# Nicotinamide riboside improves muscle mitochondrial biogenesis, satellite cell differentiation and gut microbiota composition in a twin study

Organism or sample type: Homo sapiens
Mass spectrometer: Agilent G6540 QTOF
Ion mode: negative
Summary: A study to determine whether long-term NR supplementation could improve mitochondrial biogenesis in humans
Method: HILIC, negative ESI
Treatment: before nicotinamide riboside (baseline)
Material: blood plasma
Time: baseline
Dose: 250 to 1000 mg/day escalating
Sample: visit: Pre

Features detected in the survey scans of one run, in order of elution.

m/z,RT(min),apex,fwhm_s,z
811.002,0.55,9.9e2,4,-
365.197,0.56,9.2e2,7,-
506.993,0.57,1.1e3,5,-
843.006,0.58,8.9e2,20,-
620.993,0.60,1.2e3,4,-
595.001,0.61,1.3e3,51,-
839.005,0.61,9.5e2,30,-
558.992,0.62,1.1e3,6,-
380.993,0.63,1.1e3,4,-
793.013,0.63,9.2e2,15,-
763.008,0.64,1.2e3,17,-
925.007,0.64,9.0e2,2,-
817.006,0.64,9.0e2,9,-
995.002,0.64,8.3e2,9,-
573.002,0.65,1.3e3,6,-
470.998,0.65,1.1e3,6,-
611.002,0.65,1.1e3,12,-
825.008,0.65,9.1e2,16,-
895.004,0.65,8.6e2,12,-
841.003,0.65,8.0e2,6,-
693.009,0.66,1.3e3,6,-
536.998,0.66,1.3e3,7,-
635.002,0.66,1.2e3,48,-
316.989,0.66,1.1e3,7,-
246.999,0.66,1.0e3,8,-
913.007,0.66,1.0e3,18,-
224.996,0.66,9.8e2,7,-
364.995,0.66,9.8e2,5,-
941.010,0.66,8.2e2,10,-
320.993,0.67,1.2e3,4,-
476.996,0.67,1.2e3,15,-
715.003,0.67,1.1e3,23,-
288.998,0.67,1.1e3,11,-
238.996,0.67,9.2e2,11,-
833.007,0.67,8.5e2,19,-
869.008,0.67,8.4e2,10,-
647.000,0.68,1.2e3,23,1
289.004,0.68,1.0e3,6,-
266.992,0.68,9.5e2,10,-
168.990,0.68,8.3e2,13,-
575.001,0.69,1.3e3,15,-
623.005,0.69,1.3e3,4,-
733.013,0.69,1.2e3,9,-
362.990,0.69,1.2e3,6,-
576.998,0.69,1.2e3,29,-
627.001,0.69,1.2e3,17,-
284.997,0.69,1.1e3,15,-
524.994,0.69,1.0e3,5,-
767.012,0.69,9.2e2,6,-
684.995,0.69,8.5e2,9,-
394.991,0.70,1.2e3,26,-
789.011,0.70,9.7e2,10,-
260.997,0.70,9.7e2,9,-
807.017,0.70,9.5e2,9,-
799.007,0.70,8.9e2,18,-
242.989,0.71,1.3e3,10,-
508.997,0.71,1.3e3,22,-
342.992,0.71,1.2e3,8,-
608.999,0.71,1.2e3,7,-
502.991,0.71,1.1e3,3,-
745.005,0.71,1.1e3,4,-
380.994,0.71,1.0e3,12,-
278.989,0.71,9.9e2,3,-
240.990,0.71,9.8e2,13,-
280.984,0.71,9.7e2,7,-
823.010,0.71,9.7e2,14,-
865.013,0.71,9.1e2,15,-
582.993,0.72,1.1e3,4,-
320.998,0.72,1.1e3,16,-
815.008,0.72,1.1e3,23,-
478.998,0.72,1.1e3,12,-
747.005,0.72,1.0e3,23,-
902.571,0.72,1.0e3,7,-
795.009,0.72,9.6e2,13,-
310.993,0.72,9.0e2,15,-
757.003,0.73,1.2e3,32,-
520.998,0.73,1.1e3,15,-
759.005,0.73,9.6e2,25,-
487.000,0.74,1.2e3,10,-
694.997,0.74,1.1e3,9,-
556.999,0.74,1.1e3,26,-
835.001,0.74,9.4e2,8,-
755.005,0.74,9.1e2,7,-
913.006,0.74,8.8e2,37,-
370.996,0.75,1.3e3,24,-
751.005,0.75,1.2e3,28,-
543.000,0.75,1.1e3,12,-
625.004,0.75,1.1e3,21,-
348.994,0.75,1.0e3,12,-
330.993,0.75,1.0e3,6,-
606.995,0.75,9.7e2,6,-
872.535,0.75,9.0e2,12,-
266.988,0.75,8.5e2,9,-
879.001,0.75,8.4e2,7,-
281.004,0.75,8.3e2,4,-
224.998,0.75,8.2e2,3,-
246.982,0.75,8.1e2,7,-
103.040,0.76,1.1e3,4,-
332.996,0.76,1.1e3,6,-
709.013,0.76,1.1e3,6,-
